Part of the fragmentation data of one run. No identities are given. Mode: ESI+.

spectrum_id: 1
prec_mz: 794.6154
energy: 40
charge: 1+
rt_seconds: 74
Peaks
767.7421 16
585.1534 17
531.9886 18
300.9659 52
290.8467 67
282.7150 19
270.7439 16
206.8869 47
122.9247 100

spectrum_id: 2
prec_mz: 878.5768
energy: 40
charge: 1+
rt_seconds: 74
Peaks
664.0643 32
458.7668 40
453.8985 35
310.1695 31
306.2742 34
301.0134 31
300.9924 57
300.9470 100
290.8468 65
235.8899 29
206.8860 47
122.9244 99

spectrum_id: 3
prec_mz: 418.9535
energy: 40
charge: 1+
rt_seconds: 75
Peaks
256.9829 4
251.0307 100
250.8080 8
136.9402 7

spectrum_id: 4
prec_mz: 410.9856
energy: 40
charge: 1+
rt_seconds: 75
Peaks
410.9856 100
383.1065 2
365.0938 2
318.9382 24
305.0723 2
275.0611 24
263.0613 11
251.0310 4
249.0454 8
239.0612 5
230.9223 33
221.0509 10
214.9687 3
203.0408 4
185.0294 2
157.0343 2
139.0241 2
112.8961 2

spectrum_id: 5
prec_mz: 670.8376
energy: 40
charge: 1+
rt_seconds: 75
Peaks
457.7864 18
373.0379 18
334.9921 24
300.9643 100
251.0310 64
172.8847 19
115.9079 20

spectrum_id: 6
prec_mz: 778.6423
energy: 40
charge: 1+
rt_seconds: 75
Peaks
709.3340 27
301.0032 37
300.9505 100
226.0204 24
208.9732 27
71.9398 23

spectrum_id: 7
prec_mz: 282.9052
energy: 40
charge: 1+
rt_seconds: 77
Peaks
255.0008 5
247.9124 6
237.0280 5
208.9726 100
112.8960 27

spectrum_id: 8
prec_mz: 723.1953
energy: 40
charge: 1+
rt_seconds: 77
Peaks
670.9542 9
560.8092 9
381.0801 36
300.9796 17
255.0381 10
237.0281 18
215.0068 100
214.9857 9
212.8524 18
199.1627 8
134.8452 8

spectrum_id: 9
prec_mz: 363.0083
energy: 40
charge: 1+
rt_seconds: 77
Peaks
363.0071 6
231.9387 21
214.9982 4
212.8519 5
208.9728 66
192.9989 100

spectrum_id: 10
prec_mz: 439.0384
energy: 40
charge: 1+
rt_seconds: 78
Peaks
403.1141 4
381.0779 4
365.1064 5
300.9535 7
104.1073 7
96.9222 100

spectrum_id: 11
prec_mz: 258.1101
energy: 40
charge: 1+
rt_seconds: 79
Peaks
258.1102 40
184.0735 12
125.0000 25
104.1072 100
86.0969 16
60.0815 6

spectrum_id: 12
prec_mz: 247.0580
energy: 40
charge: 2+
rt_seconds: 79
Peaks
247.0581 12
173.0211 49
98.9845 100

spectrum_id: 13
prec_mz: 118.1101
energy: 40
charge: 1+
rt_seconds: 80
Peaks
59.0737 100
58.0659 69

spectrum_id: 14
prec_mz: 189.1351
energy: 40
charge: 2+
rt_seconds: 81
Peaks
189.1351 100
172.1085 11
158.0925 13
146.0259 2
144.1132 24
133.0972 6
132.0656 15
130.0863 6
130.0499 52
116.0708 52
115.0869 8
112.0871 2
102.0552 3
86.0605 3
85.0289 3
84.0814 6
74.0719 34
72.0815 5
70.0658 58
60.0815 18
57.0455 5

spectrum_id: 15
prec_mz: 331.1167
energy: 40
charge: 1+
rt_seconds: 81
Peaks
214.0411 7
184.0638 100
118.0861 5
104.1073 45

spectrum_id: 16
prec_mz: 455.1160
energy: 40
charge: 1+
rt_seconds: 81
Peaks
455.1158 100
294.0021 1
216.9588 1
216.9339 2
214.0557 1
213.9958 1
112.8957 1
104.1070 1

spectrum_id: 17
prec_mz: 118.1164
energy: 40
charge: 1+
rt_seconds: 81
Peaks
59.0736 100
58.0658 77

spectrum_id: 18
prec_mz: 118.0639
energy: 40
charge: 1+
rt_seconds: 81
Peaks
59.0736 100
58.0658 72

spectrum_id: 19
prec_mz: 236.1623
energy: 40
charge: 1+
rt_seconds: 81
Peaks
119.0898 92
118.0863 100

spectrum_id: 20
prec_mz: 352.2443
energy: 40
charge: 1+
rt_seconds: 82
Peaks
300.9695 5
272.0652 20
263.0605 6
235.1654 30
191.0386 4
118.0865 100

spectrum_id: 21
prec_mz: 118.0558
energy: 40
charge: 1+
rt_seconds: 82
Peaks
59.0737 100
58.0659 64

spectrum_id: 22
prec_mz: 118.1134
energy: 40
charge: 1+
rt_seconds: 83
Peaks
78.8023 5
59.0737 100
58.0658 60

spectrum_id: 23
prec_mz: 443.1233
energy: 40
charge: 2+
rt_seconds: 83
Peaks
443.1234 13
362.5981 8
362.0968 41
321.0496 6
281.0708 12
272.5671 19
272.0652 100
263.0595 5
261.0280 11
219.0177 8
201.0072 6
200.0442 13
191.0390 38
182.9966 4
182.0337 20
170.9965 9
161.0280 6
158.9965 8
155.0283 5
146.0230 7
145.0497 4
140.0232 4
131.0182 4
127.0391 9
97.0287 7
85.0289 10
73.0291 8
69.0342 5

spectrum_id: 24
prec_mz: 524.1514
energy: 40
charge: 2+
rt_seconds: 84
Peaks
524.1495 37
443.6248 24
443.1230 100
434.1184 12
362.0969 37
353.0916 33
321.0491 9
279.0388 7
272.5668 8
272.0651 68
263.0597 10
261.0284 16
219.0174 13
201.0070 12
200.0443 17
191.0389 55
182.9968 8
182.0335 39
170.9965 12
161.0279 7
158.9964 11
146.0229 9
145.0495 9
136.0618 7
127.0390 17
97.0288 12
85.0289 22
73.0290 9

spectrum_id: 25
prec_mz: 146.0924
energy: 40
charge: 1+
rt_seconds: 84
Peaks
94.2968 82
77.7648 78
62.3944 100
61.9417 75

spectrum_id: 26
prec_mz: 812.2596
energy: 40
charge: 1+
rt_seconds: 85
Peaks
308.0916 100
300.9496 21
179.0492 47
162.0223 30
131.1230 10
130.0000 10
116.0165 20
84.0449 17
78.0512 9
76.0221 48
58.9957 10

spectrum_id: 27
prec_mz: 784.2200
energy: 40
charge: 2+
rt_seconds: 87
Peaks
559.0922 17
426.3737 12
397.0422 41
370.0848 23
337.0209 58
325.1120 66
307.0129 13
300.9734 26
289.0901 19
288.9997 12
278.9994 10
277.0009 82
240.9430 11
234.9899 12
216.9792 23
216.3193 96
210.9694 16
209.4916 10
198.9690 27
186.9692 41
184.0733 59
184.0578 11
174.9691 21
163.0601 86
145.0497 98
127.0391 100
118.0868 23
112.9906 11

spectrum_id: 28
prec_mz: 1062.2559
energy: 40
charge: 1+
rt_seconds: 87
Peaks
710.3130 32
682.1999 19
396.0359 55
300.9553 100
298.9735 21
275.9915 47

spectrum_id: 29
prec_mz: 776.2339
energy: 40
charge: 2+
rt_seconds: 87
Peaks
525.1538 11
524.6503 43
524.1494 100
444.1240 8
443.6208 28
443.1235 82
434.1199 11
423.0811 8
362.0965 22
353.0903 12
321.0489 7
300.9597 13
281.0708 11
279.0398 10
272.5678 8
272.0653 49
263.0608 13
261.0289 15
219.0178 9
215.0352 24
215.0087 27
201.0073 9
200.0453 15
191.0391 44
182.0341 25
170.9968 10
145.0488 9
127.0390 10

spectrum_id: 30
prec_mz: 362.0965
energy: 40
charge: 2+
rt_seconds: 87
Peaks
441.0911 6
362.0972 19
281.5725 19
281.0706 100
279.0382 9
272.5673 7
272.0653 42
261.0281 20
219.0179 13
201.0072 10
200.0444 35
191.5406 6
191.0390 45
182.9967 8
182.0337 20
170.9965 13
161.0282 6
158.9966 21
155.0282 7
146.0230 8
145.0495 11
127.0391 20
98.9757 7
97.0289 12
85.0289 31
73.0291 9
69.0342 12
57.0342 6

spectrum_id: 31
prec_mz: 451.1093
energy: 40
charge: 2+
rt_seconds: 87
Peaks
397.0428 44
337.0217 44
307.0111 19
289.0575 12
289.0008 10
281.0513 7
280.0519 29
279.5532 13
279.0013 12
277.0006 76
276.0044 8
271.0466 11
234.9904 24
216.9798 24
215.8730 10
210.9687 8
198.9691 29
186.9690 47
174.9689 29
163.0604 11
145.0496 61
127.0391 86
99.0445 9
97.0289 33
91.0395 14
85.0289 100
73.0290 9
69.0342 29

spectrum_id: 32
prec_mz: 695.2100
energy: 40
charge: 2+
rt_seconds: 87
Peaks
524.6516 24
524.1501 100
443.6254 23
443.1255 53
423.0772 10
354.4036 9
300.9868 17
300.9418 12
277.0858 9
272.0665 42
256.9245 9
221.5274 17
221.5065 16
200.0447 14
191.0393 32
182.0341 21
146.0228 12
145.0495 14
127.0385 19
97.0288 10

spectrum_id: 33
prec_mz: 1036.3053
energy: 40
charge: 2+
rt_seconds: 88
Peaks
1485.0765 13
1280.3994 13
300.9624 28
279.5519 12
255.4742 10
217.7096 13
216.5819 100
205.8943 11

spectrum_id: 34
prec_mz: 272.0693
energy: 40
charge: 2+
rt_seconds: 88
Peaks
263.0599 22
261.0286 17
219.0177 21
213.5431 17
201.0070 16
200.0442 40
191.5408 14
191.0389 100
182.9966 11
182.0336 63
170.9965 24
161.0280 15
158.9966 23
155.0287 13
146.0231 17
140.0230 11
131.0178 11
127.0391 15
119.0179 15
110.9756 10
110.0707 10
110.0127 14
98.9757 23
97.0288 21
85.0289 21
73.0290 24
69.0341 14
57.0343 17

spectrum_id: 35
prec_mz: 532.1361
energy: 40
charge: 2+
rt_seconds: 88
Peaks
559.0956 16
397.0428 62
379.0319 9
370.0828 21
369.5843 7
361.0781 13
337.0215 48
325.1129 10
307.0110 20
288.9999 10
280.0518 21
278.0034 8
277.0005 100
276.0034 11
271.0461 7
234.9902 25
216.9794 24
210.9688 11
198.9690 27
186.9689 50
185.9723 8
174.9689 25
163.0601 33
145.0495 64
127.0390 78
97.0288 30
91.0395 16
85.0289 94

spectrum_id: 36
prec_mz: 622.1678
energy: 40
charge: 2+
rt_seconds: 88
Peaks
879.2369 5
711.6608 5
397.0447 6
325.1130 31
307.1052 5
300.9813 15
300.9392 7
277.0029 7
186.9683 7
163.0601 59
145.0495 52
127.0391 49
118.0864 100
109.0285 5
99.0445 5
97.0286 25
91.0395 14

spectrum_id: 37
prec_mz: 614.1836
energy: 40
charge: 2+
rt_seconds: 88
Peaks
485.1192 12
443.6248 28
443.1229 95
362.0972 64
355.0738 17
321.0506 12
281.0710 16
279.0009 19
277.0009 14
272.5675 21
272.0650 100
261.0283 15
231.0420 25
219.0176 12
214.8793 41
214.8533 24
200.0446 20
191.0387 61
182.0338 33
177.0327 13
170.9966 15
163.0599 20
161.0284 12
146.0231 12
145.0494 32
127.0389 45
97.0288 25
85.0288 56

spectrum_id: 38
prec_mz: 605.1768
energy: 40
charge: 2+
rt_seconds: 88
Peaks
353.5932 20
353.0916 100
272.5687 4
272.0652 25
263.0605 9
261.0284 5
219.0177 5
201.0070 5
200.0441 7
191.0390 24
182.0337 20
170.9967 6
161.0283 5
158.9968 5
127.0388 6
97.0288 4
85.0290 5

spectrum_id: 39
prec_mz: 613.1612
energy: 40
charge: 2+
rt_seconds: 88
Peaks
613.1598 41
595.1470 14
538.1243 17
484.1162 54
443.1234 21
409.0830 12
397.0419 20
362.0965 15
355.0738 88
337.0210 15
300.9601 40
277.0011 29
272.0654 20
235.0213 23
234.9906 18
231.0434 100
211.0217 11
198.9701 11
186.9692 11
185.0382 37
177.0329 48
163.0602 17
145.0498 28
131.9937 11
131.0451 25
130.0498 35
127.0391 50
85.0289 33

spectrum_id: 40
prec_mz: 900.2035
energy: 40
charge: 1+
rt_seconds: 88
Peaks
396.0320 51
301.0300 22
300.9647 100
300.9094 23
275.9918 44
92.8710 22

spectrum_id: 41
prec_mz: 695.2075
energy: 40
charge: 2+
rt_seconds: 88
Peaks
1121.2950 12
711.0003 20
524.6494 27
524.1483 100
443.6258 20
443.1223 81
423.0812 14
362.5974 9
362.0959 23
321.0481 18
300.9640 94
296.9555 12
272.0652 49
261.0272 12
219.0174 14
200.0448 13
191.0392 22
182.0343 27
180.5888 13
161.0286 10
146.0229 16
145.0499 17
127.0388 17

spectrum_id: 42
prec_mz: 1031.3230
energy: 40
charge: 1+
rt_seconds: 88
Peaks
527.1542 16
474.8601 8
441.9273 7
387.9051 7
300.9811 20
300.9391 14
234.9509 10
213.9094 18
213.8835 100
203.9563 6
191.8853 7
144.8181 9
121.9968 7
83.9828 6

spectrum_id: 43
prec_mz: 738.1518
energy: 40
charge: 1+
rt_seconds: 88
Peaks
521.8296 13
500.6799 11
495.9247 11
488.3641 12
410.0518 11
397.0426 14
396.0360 23
300.9846 13
300.9501 26
276.9998 21
275.9937 18
216.0221 11
215.8680 100
186.9695 20
78.0072 11
61.9237 11

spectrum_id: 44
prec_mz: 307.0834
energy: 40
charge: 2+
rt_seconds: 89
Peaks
291.0646 4
245.0591 6
233.0590 28
179.0482 100
170.0271 5
162.0217 58
144.0113 16
142.0321 13
130.0499 22
116.0166 23
84.0448 41
76.0220 91
58.9957 7

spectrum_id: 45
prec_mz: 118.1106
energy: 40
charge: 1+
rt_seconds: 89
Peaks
101.8860 26
80.1045 20
59.0735 100
58.0658 68

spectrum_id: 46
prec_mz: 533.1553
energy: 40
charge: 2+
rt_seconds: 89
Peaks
399.0421 26
397.0430 17
362.5991 17
362.0971 100
339.0218 24
337.0213 16
309.0117 14
281.0734 43
279.0013 61
278.0033 13
277.0005 33
272.0665 12
261.0286 11
236.9903 19
218.9802 12
200.0441 26
191.0388 34
188.9694 17
186.9689 18
182.0338 14
176.9693 11
163.0601 24
158.9967 11
145.0495 53
127.0390 68
97.0288 25
91.0394 16
85.0289 86

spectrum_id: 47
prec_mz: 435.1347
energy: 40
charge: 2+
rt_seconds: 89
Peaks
365.0919 8
354.1080 16
353.5938 9
305.0715 23
300.9680 14
273.5825 11
273.0817 31
265.0765 10
264.5778 27
264.0764 100
255.0719 10
246.0524 11
245.0504 53
191.0701 15
185.0295 17
183.0505 19
174.0449 15
173.0296 12
155.0187 24
153.0395 9
145.0497 23
143.0187 10
127.0390 34
97.0288 22
91.0393 8
85.0289 46
73.0289 13
69.0341 15

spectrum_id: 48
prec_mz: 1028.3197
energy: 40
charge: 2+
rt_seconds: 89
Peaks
732.1314 5
569.4352 5
383.9652 5
300.9638 25
213.4993 100
194.6490 4
192.1426 5

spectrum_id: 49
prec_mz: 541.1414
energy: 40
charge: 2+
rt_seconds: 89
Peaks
577.1064 12
517.0836 9
397.0425 54
379.0308 15
370.0833 9
337.0215 8
307.0102 21
300.9656 15
295.0122 17
290.0578 8
289.0571 39
289.0024 11
288.5586 13
280.0512 19
278.0042 9
277.0005 100
234.9901 39
216.9792 23
210.9694 10
198.9689 30
186.9691 28
174.9691 32
158.9744 9
145.0497 56
136.0618 10
127.0391 63
97.0287 29
85.0290 77

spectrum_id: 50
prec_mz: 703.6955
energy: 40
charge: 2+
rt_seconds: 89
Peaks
868.5615 10
659.0491 11
521.9602 10
397.0428 23
379.0921 10
379.0309 13
370.0862 12
339.0219 16
337.0211 31
300.9695 19
279.0011 12
277.0004 30
216.9806 10
216.1792 100
186.9695 25
163.0589 15
145.0496 29
127.0392 34
97.0291 10

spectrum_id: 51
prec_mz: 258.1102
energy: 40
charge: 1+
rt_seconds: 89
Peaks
258.1097 43
184.0731 13
124.9997 24
104.1070 100
86.0968 15
60.0814 6

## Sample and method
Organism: Triticum aestivum
MS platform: Thermo Q Exactive HF-X Orbitrap
Sample: material: grain; extract: 80% methanol; strain: Zhengmai 7698; method: positive polarity, C18; cultivar: ZM7698; sample source: wheat grains
Title: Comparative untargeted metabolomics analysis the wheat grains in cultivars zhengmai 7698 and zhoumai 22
